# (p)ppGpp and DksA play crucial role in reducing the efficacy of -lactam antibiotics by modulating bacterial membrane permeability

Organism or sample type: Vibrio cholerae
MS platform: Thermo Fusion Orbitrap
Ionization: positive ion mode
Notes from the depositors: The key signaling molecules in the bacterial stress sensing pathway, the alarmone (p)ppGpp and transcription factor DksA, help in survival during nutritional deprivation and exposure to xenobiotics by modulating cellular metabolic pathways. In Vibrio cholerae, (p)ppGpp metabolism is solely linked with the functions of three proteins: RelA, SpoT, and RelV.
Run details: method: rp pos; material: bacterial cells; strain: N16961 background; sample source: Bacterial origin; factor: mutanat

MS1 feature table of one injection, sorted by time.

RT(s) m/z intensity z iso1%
50 144.0656 5.6e4 - -
50 219.0976 5.1e4 - -
54 217.0319 6.1e4 - -
56 157.0108 2.8e5 1 5
58 218.9813 5.1e4 - -
59 189.0734 1.0e5 1 6
59 293.0084 4.5e4 - -
63 79.0214 3.1e6 1 2
63 101.0034 4.5e5 1 3
63 157.0353 2.1e5 - -
63 462.2197 1.9e5 1 19
63 277.1031 1.8e5 1 13
63 179.0172 5.9e4 - -
65 231.6135 2.2e5 2 22
66 136.0619 1.0e5 - -
68 152.0568 1.7e6 1 6
68 118.0865 8.7e5 1 7
68 303.1062 2.3e5 - -
68 72.0810 2.0e5 1 4
68 395.1425 7.4e4 - -
68 244.0929 6.8e4 1 10
70 348.0705 5.9e5 1 11
70 174.0387 3.0e5 1 5
70 325.0882 2.2e5 1 10
70 148.0969 6.6e4 - -
70 190.0126 5.1e4 - -
72 113.0348 8.4e5 1 5
72 364.0654 1.6e5 1 12
72 396.1128 1.4e5 - -
73 245.0632 2.2e5 1 11
73 249.1081 2.0e5 1 9
73 231.0975 9.4e4 - -
77 308.0911 4.5e5 1 11
77 139.0503 1.5e5 - -
82 124.0394 6.1e6 1 6
84 150.0585 7.5e5 1 6
84 133.0319 9.8e4 1 7
86 123.0554 8.1e4 - -
89 364.0653 9.5e4 - -
93 245.0632 1.3e5 1 9
